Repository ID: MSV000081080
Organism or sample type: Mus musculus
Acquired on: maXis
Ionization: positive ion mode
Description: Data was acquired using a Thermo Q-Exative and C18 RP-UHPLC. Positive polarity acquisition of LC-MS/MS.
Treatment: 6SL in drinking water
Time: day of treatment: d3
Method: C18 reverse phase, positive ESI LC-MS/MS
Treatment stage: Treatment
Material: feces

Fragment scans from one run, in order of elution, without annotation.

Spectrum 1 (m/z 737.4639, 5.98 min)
(169.1333 4)|(203.1300 5)|(277.2132 19)|(291.2305 8)|(317.1018 4)|
(317.2043 4)|(345.2072 4)|(347.2157 4)|(367.2089 3)|(408.1497 4)|
(409.2013 7)|(413.2691 4)|(437.1944 4)|(438.2044 5)|(665.4425 11)|
(666.4506 8)|(734.4808 4)|(737.4650 100)

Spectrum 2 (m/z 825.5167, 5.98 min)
(152.0769 3)|(184.0479 3)|(231.1707 3)|(237.9599 3)|(293.2095 4)|
(293.2426 4)|(323.2185 4)|(332.1681 3)|(335.2248 3)|(349.2292 4)|
(362.1031 3)|(419.1848 3)|(437.1911 3)|(449.2082 5)|(483.3040 3)|
(753.4951 5)|(823.4519 5)|(825.5173 100)

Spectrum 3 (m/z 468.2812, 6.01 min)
(97.0602 14)|(107.0833 23)|(133.0638 15)|(187.1496 22)|(189.1604 17)|
(238.1534 16)|(249.0390 20)|(295.1257 23)|(325.1728 20)|(334.1734 19)|
(335.1765 21)|(351.2602 17)|(355.2173 16)|(432.2711 33)|(432.7677 19)|
(449.2583 22)|(453.3212 15)|(468.2779 100)

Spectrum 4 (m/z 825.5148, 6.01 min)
(109.1027 8)|(124.9986 6)|(184.0722 7)|(288.1797 5)|(357.2782 19)|
(431.2514 6)|(432.2514 10)|(433.2549 5)|(437.1939 12)|(437.2562 5)|
(449.2547 11)|(467.2642 10)|(514.3311 5)|(515.2557 5)|(628.8947 7)|
(823.4298 6)|(823.5379 29)|(825.5158 100)

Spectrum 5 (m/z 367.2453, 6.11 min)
(95.0837 5)|(114.1049 6)|(121.0999 5)|(121.8822 5)|(127.1302 5)|
(135.9944 5)|(146.0616 6)|(153.0900 5)|(159.1193 6)|(174.0969 8)|
(203.0988 5)|(208.1300 5)|(209.0824 5)|(300.1674 5)|(313.2114 6)|
(327.1978 5)|(365.2285 14)|(367.2453 100)

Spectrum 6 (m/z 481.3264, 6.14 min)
(132.0887 5)|(133.0990 6)|(149.0944 15)|(167.1099 5)|(189.1284 7)|
(209.1139 6)|(277.2130 8)|(305.1266 5)|(306.2773 12)|(316.2232 5)|
(341.2119 14)|(397.2681 6)|(414.2923 6)|(435.1937 6)|(437.2661 16)|
(438.2693 8)|(479.3163 6)|(481.3276 100)

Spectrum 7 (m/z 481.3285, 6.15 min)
(93.0657 7)|(107.0835 8)|(109.1049 10)|(145.1041 10)|(149.0973 14)|
(173.1331 8)|(191.1027 7)|(215.1394 9)|(306.2769 11)|(307.2785 13)|
(341.2046 7)|(397.2697 8)|(422.7352 10)|(431.2481 7)|(437.2638 15)|
(438.2718 7)|(471.2678 7)|(481.3264 100)

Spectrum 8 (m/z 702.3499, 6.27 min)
(187.1462 20)|(293.1235 14)|(293.1995 14)|(308.2688 13)|(315.1531 18)|
(337.1687 12)|(353.2765 14)|(413.1117 12)|(455.2192 13)|(464.1817 14)|
(510.3402 16)|(539.6205 14)|(547.2903 13)|(613.8973 13)|(644.0056 15)|
(699.4501 13)|(700.2864 21)|(702.3564 100)

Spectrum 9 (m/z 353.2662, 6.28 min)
(100.0462 6)|(107.0853 10)|(119.0848 8)|(149.0952 8)|(151.0724 5)|
(181.0692 5)|(187.1407 5)|(190.1030 7)|(190.1332 5)|(193.0417 6)|
(213.1581 5)|(225.1324 5)|(233.0182 6)|(267.1695 9)|(277.0994 5)|
(281.1432 7)|(351.2490 11)|(353.2641 100)

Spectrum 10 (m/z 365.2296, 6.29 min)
(93.0753 9)|(107.0876 6)|(123.0438 6)|(165.0616 8)|(175.1136 8)|
(191.1735 7)|(209.1229 6)|(212.1579 6)|(222.1032 6)|(243.0965 8)|
(251.1024 7)|(264.0157 7)|(282.0273 10)|(288.7572 9)|(333.2017 8)|
(345.1733 6)|(348.7466 7)|(365.2294 100)

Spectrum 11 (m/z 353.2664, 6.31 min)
(85.0458 7)|(91.0546 8)|(93.0715 9)|(95.0884 9)|(99.0822 8)|
(105.0741 13)|(110.0956 7)|(145.0994 8)|(171.1222 8)|(179.0348 12)|
(185.1190 8)|(211.1496 8)|(222.1359 8)|(235.0346 8)|(235.1337 9)|
(261.1588 8)|(351.2485 20)|(353.2667 100)

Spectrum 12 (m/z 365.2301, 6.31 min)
(94.9779 7)|(113.0944 6)|(119.0892 9)|(121.1000 6)|(149.1398 6)|
(161.1305 7)|(162.0529 6)|(164.9660 6)|(169.1041 7)|(175.1501 6)|
(197.0954 6)|(211.1496 9)|(257.1553 7)|(282.0240 6)|(321.2687 6)|
(336.1926 8)|(363.2099 7)|(365.2285 100)

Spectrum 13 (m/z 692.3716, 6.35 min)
(109.0987 3)|(149.1306 3)|(219.1357 2)|(259.8240 2)|(289.2033 2)|
(293.2404 2)|(341.0529 2)|(354.1804 2)|(361.1922 3)|(361.2413 3)|
(363.2140 3)|(371.2161 3)|(483.2740 2)|(549.3173 2)|(579.2921 3)|
(606.3818 3)|(690.4194 2)|(692.3710 100)

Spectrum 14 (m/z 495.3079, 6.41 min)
(121.0978 5)|(124.9997 8)|(130.0628 8)|(131.0685 9)|(184.0736 100)|
(185.0750 5)|(188.1428 18)|(189.1431 5)|(222.1267 52)|(223.1308 7)|
(258.1058 5)|(335.2092 16)|(349.2112 7)|(353.1952 7)|(367.2145 11)|
(493.3245 7)|(493.3296 9)|(495.3008 30)

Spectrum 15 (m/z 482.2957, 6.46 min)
(105.0648 8)|(149.0983 9)|(157.0988 9)|(161.0926 7)|(243.0904 7)|
(252.1474 7)|(287.1751 7)|(308.2927 30)|(309.2976 11)|(310.3102 8)|
(327.1729 10)|(339.3003 6)|(372.2894 6)|(446.2836 30)|(446.7870 12)|
(447.2859 12)|(464.2791 7)|(482.2932 100)

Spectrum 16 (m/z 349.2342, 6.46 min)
(97.0114 64)|(97.1014 48)|(133.0675 52)|(143.0811 51)|(144.0911 71)|
(165.0604 50)|(166.0478 50)|(166.9610 58)|(205.0784 48)|(225.0907 50)|
(251.0709 51)|(252.9044 51)|(264.1227 54)|(293.0702 74)|(298.9104 49)|
(329.1968 64)|(347.2157 68)|(349.2352 100)

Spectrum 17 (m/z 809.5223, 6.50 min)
(277.2137 1)|(351.2441 1)|(353.1990 1)|(385.2205 1)|(479.2810 1)|
(481.2067 1)|(737.5000 5)|(738.5030 2)|(739.5079 1)|(807.4696 1)|
(809.5220 100)

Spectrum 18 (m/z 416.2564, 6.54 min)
(95.0825 44)|(109.1028 26)|(111.1179 25)|(145.0687 26)|(149.1010 31)|
(175.1093 26)|(184.0731 33)|(304.3597 26)|(307.1517 31)|(307.2381 45)|
(314.1303 30)|(321.6906 27)|(323.1939 35)|(331.2214 25)|(355.2023 28)|
(380.2507 37)|(390.2327 29)|(416.2528 100)

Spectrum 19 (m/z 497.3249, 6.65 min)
(104.1077 22)|(172.1222 8)|(184.0722 71)|(185.1006 10)|(203.0649 8)|
(222.1229 8)|(294.2282 8)|(307.1875 8)|(355.2219 10)|(397.2504 8)|
(427.2809 39)|(428.2850 23)|(477.3027 8)|(479.3249 14)|(483.3324 8)|
(495.3087 23)|(495.3426 15)|(497.3235 100)

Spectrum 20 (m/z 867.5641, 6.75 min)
(116.0757 1)|(276.1888 1)|(334.3568 1)|(386.2104 1)|(395.2245 1)|
(427.2761 1)|(464.0996 1)|(465.2928 1)|(502.7033 1)|(577.6218 1)|
(700.6761 1)|(790.4905 1)|(795.4417 1)|(795.5455 5)|(796.5466 2)|
(864.4957 1)|(865.5457 1)|(867.5645 100)

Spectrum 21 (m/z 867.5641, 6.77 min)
(120.0740 1)|(307.1757 1)|(417.3614 1)|(425.2600 1)|(427.2868 1)|
(459.2345 1)|(465.3002 2)|(466.3025 1)|(467.3048 1)|(513.2719 1)|
(526.3804 1)|(592.5764 1)|(795.5433 5)|(796.5501 1)|(824.6583 1)|
(865.3590 1)|(865.5645 1)|(867.5651 100)

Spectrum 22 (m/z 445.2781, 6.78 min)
(93.0677 13)|(121.1058 12)|(133.1034 16)|(135.0757 19)|(153.1000 14)|
(159.1148 20)|(165.0911 13)|(185.0121 13)|(201.0963 15)|(213.1591 12)|
(230.1127 13)|(245.1560 11)|(337.2088 13)|(409.2594 40)|(409.7654 34)|
(411.3267 11)|(443.2225 12)|(445.2753 100)

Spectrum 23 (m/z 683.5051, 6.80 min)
(135.1150 6)|(168.0654 6)|(319.1785 5)|(349.2412 7)|(350.2370 4)|
(351.2541 6)|(352.2787 6)|(353.1742 5)|(365.1363 10)|(365.1742 4)|
(367.2436 5)|(484.2798 4)|(512.3708 6)|(598.4020 6)|(598.8960 10)|
(680.4737 7)|(681.4809 10)|(683.5060 100)

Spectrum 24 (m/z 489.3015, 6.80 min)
(122.9808 10)|(149.0925 10)|(180.1769 11)|(239.1423 11)|(265.1446 10)|
(325.2233 14)|(337.2032 27)|(351.1844 17)|(355.2160 30)|(369.1921 11)|
(375.2305 13)|(399.1705 12)|(422.2367 12)|(460.2981 21)|(460.8083 11)|
(487.2548 11)|(487.3723 13)|(489.3013 100)

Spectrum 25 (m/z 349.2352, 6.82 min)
(79.0539 11)|(108.0877 9)|(123.0460 10)|(147.1183 13)|(151.0461 9)|
(158.1140 9)|(165.0860 9)|(166.0759 10)|(179.1696 10)|(186.0383 9)|
(201.1065 9)|(209.1152 13)|(255.0919 10)|(324.2488 9)|(333.1775 9)|
(337.2038 10)|(347.2422 13)|(349.2341 100)

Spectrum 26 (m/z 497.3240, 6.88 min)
(107.0844 7)|(148.1280 7)|(169.1101 7)|(210.1109 7)|(232.1269 7)|
(259.0939 8)|(304.8595 7)|(343.2371 8)|(355.2144 7)|(365.1908 7)|
(370.7567 7)|(385.1445 7)|(385.1890 9)|(398.0790 7)|(427.1816 9)|
(479.3620 7)|(495.3014 18)|(497.3226 100)

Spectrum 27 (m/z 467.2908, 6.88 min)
(103.0410 10)|(155.0107 32)|(175.1452 18)|(181.1575 11)|(190.0921 10)|
(229.0749 12)|(255.2048 12)|(263.2060 10)|(331.1666 12)|(337.2074 11)|
(351.8348 10)|(353.2009 12)|(355.2288 10)|(419.8911 13)|(427.2788 28)|
(445.1661 11)|(465.2886 12)|(467.2899 100)

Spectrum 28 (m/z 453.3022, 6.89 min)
(107.0486 13)|(115.0379 17)|(117.0532 25)|(135.0849 11)|(137.0558 21)|
(147.1165 11)|(151.0774 13)|(181.0585 11)|(191.0691 11)|(215.1401 13)|
(217.1949 12)|(307.1407 18)|(317.2059 11)|(317.2417 12)|(337.1996 25)|
(345.1313 12)|(357.2512 13)|(453.2977 100)

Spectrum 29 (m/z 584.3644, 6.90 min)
(107.0465 5)|(131.0724 4)|(180.0729 4)|(189.1259 5)|(201.0955 9)|
(214.0528 5)|(261.8307 5)|(337.2059 5)|(429.3044 6)|(519.3351 7)|
(532.3583 4)|(534.5392 4)|(548.3517 36)|(548.4412 6)|(548.8567 26)|
(549.3527 12)|(549.8642 7)|(584.3632 100)

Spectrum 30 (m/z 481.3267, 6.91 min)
(97.0995 5)|(165.0937 6)|(187.1463 6)|(198.0846 5)|(245.0844 6)|
(249.1155 5)|(263.1705 5)|(299.2006 5)|(329.2076 9)|(334.2113 5)|
(338.2173 5)|(348.1678 5)|(411.1586 6)|(446.2675 7)|(446.7909 5)|
(479.3203 6)|(479.3628 5)|(481.3277 100)

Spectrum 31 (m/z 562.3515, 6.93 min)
(95.0845 9)|(98.9892 4)|(119.0871 5)|(201.0998 5)|(223.1311 4)|
(230.1157 5)|(243.1710 5)|(253.1985 4)|(254.2000 6)|(310.0602 5)|
(337.2101 5)|(353.2425 8)|(371.2580 6)|(526.3390 41)|(526.8408 48)|
(527.3393 8)|(543.3770 4)|(562.3499 100)

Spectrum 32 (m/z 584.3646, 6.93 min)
(96.0192 3)|(117.0910 4)|(131.0719 9)|(191.1049 3)|(201.0953 4)|
(277.2135 3)|(301.1412 5)|(304.1657 3)|(317.1963 4)|(343.2261 5)|
(367.7008 3)|(459.2429 4)|(548.3512 43)|(548.8531 21)|(549.3528 9)|
(549.4315 4)|(549.8519 4)|(584.3640 100)

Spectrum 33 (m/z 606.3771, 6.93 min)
(131.0712 7)|(189.1641 7)|(259.1493 5)|(277.2120 7)|(279.1237 5)|
(288.2036 7)|(291.2245 5)|(317.2034 6)|(327.2267 5)|(335.1224 16)|
(341.1961 5)|(409.1753 6)|(570.3630 28)|(570.8657 33)|(571.3715 7)|
(603.3976 6)|(604.3893 5)|(606.3764 100)

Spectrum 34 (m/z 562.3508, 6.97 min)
(117.0910 13)|(147.1145 6)|(191.1068 7)|(215.1752 7)|(253.1973 6)|
(283.2235 11)|(301.1540 6)|(355.2602 9)|(429.2941 24)|(430.3018 10)|
(447.2961 7)|(457.7616 6)|(526.3393 35)|(526.8428 22)|(527.3433 7)|
(559.3580 7)|(560.3687 6)|(562.3484 100)

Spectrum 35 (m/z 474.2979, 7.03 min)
(79.0557 12)|(84.9945 7)|(109.0987 9)|(121.1005 6)|(160.0576 7)|
(169.1076 6)|(171.1185 7)|(179.0686 9)|(201.0940 11)|(271.0836 7)|
(297.0630 13)|(403.2321 7)|(407.2580 7)|(430.2999 8)|(438.2888 53)|
(438.7878 39)|(439.2943 8)|(474.2986 100)

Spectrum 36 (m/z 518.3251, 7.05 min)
(105.0689 4)|(131.0890 5)|(151.0774 4)|(194.9995 5)|(200.1492 4)|
(221.1474 5)|(280.2441 4)|(290.0967 4)|(301.1437 5)|(339.7217 4)|
(359.2079 5)|(375.1956 5)|(433.2367 5)|(482.2976 7)|(489.3184 11)|
(489.8250 7)|(515.3322 5)|(518.3234 100)

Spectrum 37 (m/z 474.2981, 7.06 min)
(95.0884 8)|(109.1007 9)|(145.0612 9)|(149.1300 12)|(161.1355 8)|
(163.1159 9)|(165.0908 12)|(181.0859 8)|(205.0841 8)|(225.1593 10)|
(300.1572 8)|(306.2216 11)|(315.0776 9)|(429.2838 13)|(438.2859 28)|
(438.3722 8)|(438.7830 21)|(474.2982 100)

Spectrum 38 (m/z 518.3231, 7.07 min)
(103.0551 7)|(167.0843 6)|(203.0564 6)|(235.1582 10)|(251.0257 9)|
(331.2362 7)|(331.2668 8)|(374.0981 7)|(375.1953 8)|(431.2465 8)|
(473.2995 8)|(482.3128 12)|(482.8100 10)|(489.3091 15)|(490.3080 6)|
(499.3060 9)|(515.3142 9)|(518.3217 100)

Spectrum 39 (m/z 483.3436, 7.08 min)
(95.0845 2)|(103.0733 2)|(107.0506 2)|(107.0856 3)|(114.0881 2)|
(184.0723 3)|(191.1507 4)|(194.1010 2)|(241.2003 4)|(255.2302 3)|
(278.9543 3)|(307.1721 3)|(339.2234 3)|(341.3072 4)|(445.3127 2)|
(465.3286 4)|(481.3294 9)|(483.3444 100)

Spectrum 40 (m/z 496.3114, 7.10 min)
(93.0689 7)|(98.9836 11)|(99.0822 5)|(105.0677 13)|(155.0113 11)|
(176.1173 5)|(290.1338 6)|(290.9030 7)|(304.2177 5)|(331.1736 7)|
(339.2189 9)|(389.2148 5)|(427.2781 7)|(467.3010 7)|(467.8081 8)|
(478.2768 5)|(493.2939 6)|(496.3112 100)

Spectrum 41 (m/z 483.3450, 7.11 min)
(109.1133 4)|(125.1388 4)|(136.9304 3)|(149.1010 3)|(155.0049 4)|
(180.0969 4)|(197.1150 4)|(213.0808 4)|(264.9182 4)|(267.8546 3)|
(287.1921 4)|(331.1734 4)|(341.2992 4)|(389.2076 4)|(465.3322 6)|
(481.2906 8)|(481.3251 5)|(483.3442 100)

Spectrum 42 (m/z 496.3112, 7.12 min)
(112.1156 8)|(130.0859 7)|(155.0096 10)|(165.0401 7)|(307.1409 9)|
(319.1942 8)|(337.9031 7)|(339.2183 11)|(353.3057 8)|(355.2177 8)|
(381.3503 8)|(389.2212 8)|(460.3005 16)|(467.3110 14)|(467.8049 8)|
(468.3147 8)|(487.3603 8)|(496.3108 100)

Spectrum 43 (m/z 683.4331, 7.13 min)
(107.0849 4)|(158.0616 3)|(163.1150 3)|(203.1331 3)|(329.1465 3)|
(353.2643 7)|(369.1891 3)|(371.1014 3)|(375.4030 3)|(510.1520 3)|
(576.9437 3)|(679.9453 5)|(680.4276 5)|(680.4751 6)|(680.9218 5)|
(681.4258 5)|(681.4890 8)|(683.4318 100)

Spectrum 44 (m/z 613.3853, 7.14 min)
(85.0623 4)|(97.0603 4)|(103.0733 4)|(131.0683 11)|(163.1080 7)|
(301.1380 7)|(307.1876 4)|(319.2249 5)|(327.1818 4)|(332.2259 4)|
(335.1329 7)|(577.2939 4)|(577.3752 50)|(577.8762 28)|(578.3747 11)|
(578.8793 11)|(611.4169 4)|(613.3837 100)

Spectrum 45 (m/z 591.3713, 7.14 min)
(97.0995 4)|(99.0802 3)|(131.0698 6)|(135.1141 4)|(182.0845 3)|
(204.1003 3)|(233.1834 5)|(293.2136 3)|(327.1758 5)|(331.2246 4)|
(452.1053 4)|(478.2789 3)|(555.3595 47)|(555.8621 22)|(556.3619 11)|
(557.3580 4)|(589.3777 5)|(591.3688 100)

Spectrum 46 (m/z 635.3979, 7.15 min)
(131.0674 7)|(132.0728 7)|(207.1314 6)|(247.2043 6)|(251.1613 5)|
(291.2318 6)|(332.2553 6)|(353.2406 6)|(354.2666 7)|(488.2866 5)|
(501.3013 6)|(523.3470 6)|(570.3729 7)|(599.3864 45)|(599.8893 33)|
(600.3951 15)|(600.9484 8)|(635.3971 100)

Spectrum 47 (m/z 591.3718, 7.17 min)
(121.0628 7)|(144.0911 4)|(164.9276 4)|(205.1203 4)|(217.1231 4)|
(247.2103 4)|(259.2123 4)|(277.2191 4)|(287.1496 4)|(323.2545 4)|
(339.2246 5)|(355.2638 6)|(555.3593 40)|(555.8622 26)|(556.3648 14)|
(588.3253 5)|(589.3910 8)|(591.3704 100)

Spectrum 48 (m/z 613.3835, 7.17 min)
(111.1200 5)|(127.0832 5)|(181.1602 5)|(244.0429 5)|(311.2017 5)|
(323.2500 5)|(335.1241 5)|(345.2371 8)|(357.2295 7)|(358.2395 5)|
(576.8193 5)|(577.3732 29)|(577.8736 16)|(578.3759 8)|(584.8674 5)|
(597.4009 5)|(611.4312 5)|(613.3812 100)

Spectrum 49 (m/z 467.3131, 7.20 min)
(99.0802 4)|(119.0176 3)|(135.1166 6)|(150.0930 4)|(155.1113 4)|
(244.1268 3)|(259.0779 3)|(301.1396 5)|(317.2434 9)|(318.2544 6)|
(319.2603 4)|(321.2086 4)|(339.2190 14)|(357.2282 9)|(393.1931 3)|
(429.3002 4)|(465.2971 5)|(467.3121 100)

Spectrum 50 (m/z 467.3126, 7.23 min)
(96.0543 8)|(107.0732 10)|(121.0978 7)|(142.9384 7)|(149.0949 8)|
(150.1051 7)|(160.0748 9)|(212.1965 7)|(278.1480 7)|(317.2427 10)|
(339.2198 12)|(357.2267 8)|(375.2399 9)|(387.2815 7)|(407.3501 7)|
(411.2069 7)|(429.2947 10)|(467.3118 100)

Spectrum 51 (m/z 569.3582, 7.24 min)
(89.0570 3)|(99.0861 2)|(135.1138 2)|(175.1373 2)|(230.1127 2)|
(302.1478 3)|(331.2307 3)|(358.2364 2)|(361.1782 2)|(507.3583 3)|
(533.2026 2)|(533.3589 3)|(533.8474 5)|(539.7409 2)|(540.3532 4)|
(566.3895 2)|(567.3546 3)|(569.3576 100)

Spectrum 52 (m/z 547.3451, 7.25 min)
(97.0612 4)|(99.0822 4)|(117.0888 4)|(121.1088 3)|(157.1190 5)|
(184.0732 4)|(247.1334 3)|(291.1981 3)|(317.1563 4)|(345.2378 6)|
(485.3654 3)|(511.3342 3)|(511.8382 4)|(518.3406 7)|(518.8395 7)|
(519.3660 5)|(539.5885 3)|(547.3433 100)

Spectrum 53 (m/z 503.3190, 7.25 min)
(81.0728 6)|(135.1157 7)|(192.0454 8)|(194.1075 5)|(268.1799 6)|
(321.2456 7)|(349.1905 5)|(349.2286 5)|(351.1864 5)|(443.2539 5)|
(467.3076 80)|(467.8100 41)|(468.3086 19)|(468.8080 6)|(500.3727 6)|
(501.3335 7)|(501.3860 8)|(503.3185 100)

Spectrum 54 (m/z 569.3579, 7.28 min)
(81.0773 3)|(117.0897 5)|(149.0974 5)|(163.1124 4)|(272.1184 3)|
(331.2033 4)|(361.1793 5)|(419.2293 3)|(420.2319 3)|(533.3464 5)|
(533.8408 4)|(535.2888 4)|(540.3569 7)|(540.8445 8)|(541.3472 5)|
(559.3801 3)|(567.3351 3)|(569.3586 100)

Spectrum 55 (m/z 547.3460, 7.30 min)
(149.0927 4)|(165.0912 3)|(181.0833 3)|(213.1273 3)|(323.2297 4)|
(375.2008 5)|(378.7616 3)|(433.2384 4)|(491.2730 3)|(503.3144 3)|
(511.3379 7)|(518.8505 6)|(519.3550 4)|(520.3502 3)|(529.8801 3)|
(540.9890 3)|(545.3534 4)|(547.3456 100)

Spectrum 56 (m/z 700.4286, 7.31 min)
(91.0611 6)|(115.0692 8)|(131.0713 5)|(133.0999 5)|(135.1151 5)|
(230.1204 5)|(447.2998 5)|(487.3712 7)|(592.7799 5)|(612.4119 100)|
(612.8375 6)|(612.9153 64)|(613.4123 30)|(613.9116 10)|(614.4106 10)|
(697.4376 11)|(697.5097 6)|(700.4274 8)

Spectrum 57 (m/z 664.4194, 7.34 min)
(95.0633 6)|(121.1023 6)|(128.1725 6)|(131.0694 9)|(177.1690 6)|
(194.0873 6)|(321.2339 8)|(333.9390 6)|(343.2134 6)|(357.2238 9)|
(628.4072 52)|(628.9065 66)|(629.4082 15)|(629.9269 8)|(661.4598 12)|
(662.4051 7)|(662.4238 8)|(664.4173 100)

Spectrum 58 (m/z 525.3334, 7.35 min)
(77.0395 3)|(163.0743 3)|(184.0750 4)|(205.1610 3)|(229.9333 4)|
(309.0984 3)|(327.2020 4)|(331.1712 6)|(357.2456 3)|(490.3181 3)|
(490.8303 3)|(493.9873 4)|(496.3231 12)|(496.8334 5)|(497.3197 4)|
(522.3394 4)|(523.3551 4)|(525.3314 100)

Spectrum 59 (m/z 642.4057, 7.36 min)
(131.0687 5)|(154.0558 5)|(261.2202 6)|(321.2367 21)|(337.2171 8)|
(339.2182 7)|(343.2202 29)|(344.2244 5)|(345.2399 6)|(346.2675 18)|
(347.2721 8)|(349.2344 6)|(606.3939 43)|(606.4684 5)|(606.8975 36)|
(607.4000 18)|(639.4807 5)|(642.4026 100)

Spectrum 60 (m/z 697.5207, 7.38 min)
(107.0815 1)|(163.1556 1)|(353.2570 1)|(371.2143 1)|(440.7355 1)|
(499.3170 1)|(504.1618 1)|(526.8182 1)|(611.4865 1)|(612.4205 3)|
(612.9183 1)|(627.3781 1)|(628.6434 1)|(630.4839 1)|(695.1669 1)|
(695.4456 2)|(695.4911 2)|(697.5204 100)

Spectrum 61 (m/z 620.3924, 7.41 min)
(287.9477 10)|(321.2403 19)|(331.9537 12)|(333.9549 9)|(353.9568 9)|
(393.9686 18)|(415.9717 16)|(455.9879 16)|(457.9818 11)|(475.9927 15)|
(477.9907 28)|(540.0040 76)|(541.0024 10)|(558.0188 30)|(584.3792 20)|
(584.8813 16)|(585.3806 19)|(620.3906 100)

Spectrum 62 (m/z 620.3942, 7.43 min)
(291.9388 6)|(321.2408 8)|(331.9545 7)|(351.9607 7)|(353.9527 6)|
(373.9682 7)|(393.9720 11)|(413.9763 13)|(415.9709 12)|(455.9874 14)|
(475.9933 7)|(477.9941 13)|(540.0065 48)|(541.0075 6)|(558.0140 24)|
(584.3795 12)|(584.8785 14)|(620.3909 100)

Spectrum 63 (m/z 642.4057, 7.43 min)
(108.0872 5)|(118.0653 3)|(158.1316 3)|(186.1463 5)|(196.1341 5)|
(314.1905 3)|(343.2211 5)|(365.2033 4)|(391.1848 5)|(449.2340 5)|
(606.3964 7)|(606.8923 4)|(607.3873 3)|(613.4028 6)|(613.9025 5)|
(614.4078 5)|(639.4085 3)|(642.4053 100)

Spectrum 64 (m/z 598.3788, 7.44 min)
(131.0695 3)|(141.0954 3)|(175.1332 3)|(301.1388 5)|(309.2452 3)|
(321.2418 6)|(334.2441 3)|(409.3105 3)|(419.2238 3)|(429.2797 3)|
(562.3693 14)|(562.8722 5)|(563.3573 3)|(569.3817 5)|(569.8728 4)|
(570.3773 5)|(596.3823 3)|(598.3781 100)

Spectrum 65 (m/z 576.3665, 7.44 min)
(57.9115 4)|(117.0910 6)|(207.1362 4)|(225.0818 4)|(233.1336 4)|
(297.2348 5)|(301.1385 8)|(302.1449 5)|(518.6672 4)|(520.0007 4)|
(521.3207 5)|(540.3548 21)|(540.8487 22)|(541.3563 7)|(568.5038 4)|
(574.3734 4)|(574.8588 4)|(576.3651 100)

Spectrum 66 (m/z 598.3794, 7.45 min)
(99.0803 4)|(117.0903 4)|(131.0764 2)|(149.1290 3)|(157.1308 2)|
(177.0473 2)|(301.1387 5)|(303.1798 3)|(321.2383 4)|(327.2305 2)|
(390.2254 2)|(419.2292 2)|(545.3626 3)|(562.3682 4)|(562.8678 4)|
(569.3748 6)|(569.8784 5)|(598.3779 100)

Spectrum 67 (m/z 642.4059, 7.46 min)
(147.0651 2)|(166.1376 2)|(175.1357 3)|(314.2021 2)|(333.1490 3)|
(343.2182 2)|(364.2859 2)|(391.1890 3)|(423.2687 2)|(580.2721 2)|
(606.3948 4)|(606.8866 2)|(613.4024 6)|(613.8994 4)|(614.3950 3)|
(627.4197 2)|(639.4025 3)|(642.4048 100)

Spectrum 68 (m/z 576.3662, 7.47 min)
(108.0837 4)|(117.0887 4)|(125.0980 3)|(155.1039 2)|(277.1148 3)|
(279.2116 2)|(297.2393 4)|(301.1402 3)|(317.1541 5)|(321.2385 3)|
(414.2888 2)|(515.6673 3)|(540.3580 8)|(540.8600 6)|(541.3477 8)|
(547.3582 4)|(548.3681 3)|(576.3658 100)

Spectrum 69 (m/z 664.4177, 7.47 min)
(119.0828 6)|(289.1867 6)|(297.1651 6)|(331.2188 7)|(337.1972 6)|
(355.1952 6)|(377.1839 6)|(410.8002 6)|(628.3680 9)|(628.4160 15)|
(628.9080 8)|(635.4108 9)|(635.9089 8)|(645.4258 7)|(646.4166 7)|
(662.3993 20)|(662.4637 9)|(664.4138 100)

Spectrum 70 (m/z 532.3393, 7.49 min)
(81.0711 5)|(131.0716 4)|(161.1482 4)|(174.0866 3)|(201.0968 5)|
(248.0844 4)|(291.2016 4)|(293.1841 3)|(307.2315 3)|(327.1731 4)|
(334.2587 3)|(360.3655 4)|(419.6633 4)|(496.3286 70)|(496.8323 25)|
(497.3320 10)|(529.6512 3)|(532.3378 100)

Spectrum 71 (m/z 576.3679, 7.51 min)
(103.0365 2)|(115.0750 2)|(301.1452 2)|(317.1465 2)|(317.1953 2)|
(331.2076 2)|(343.2188 2)|(371.2390 2)|(375.1975 3)|(491.2807 3)|
(540.3510 2)|(545.3657 2)|(547.3658 6)|(547.8615 3)|(548.3809 3)|
(573.3440 2)|(573.3762 1)|(576.3659 100)

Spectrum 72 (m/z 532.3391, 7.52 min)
(99.0813 6)|(111.9851 6)|(125.1101 6)|(184.1128 5)|(194.1038 6)|
(202.0634 5)|(223.0969 8)|(227.1594 6)|(271.9237 6)|(333.2353 10)|
(416.2312 6)|(442.1137 5)|(496.3270 62)|(496.8329 51)|(497.3311 20)|
(497.8387 9)|(530.3191 6)|(532.3402 100)

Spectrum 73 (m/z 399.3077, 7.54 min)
(73.9051 7)|(95.0807 8)|(109.1031 7)|(112.0504 6)|(134.1117 7)|
(148.9033 6)|(149.0974 7)|(172.1301 8)|(206.0990 8)|(221.9227 7)|
(279.1005 9)|(281.1534 7)|(297.0691 7)|(338.2137 7)|(349.1405 7)|
(397.2367 10)|(397.3082 7)|(399.3091 100)

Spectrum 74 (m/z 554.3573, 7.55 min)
(84.0842 4)|(87.0466 4)|(100.0880 4)|(117.0903 5)|(147.1141 4)|
(154.0460 4)|(177.1319 4)|(224.1285 4)|(239.2193 4)|(301.1442 4)|
(328.1647 4)|(331.2123 4)|(447.2632 5)|(518.3348 5)|(525.3460 6)|
(525.8481 5)|(552.4183 4)|(554.3519 100)
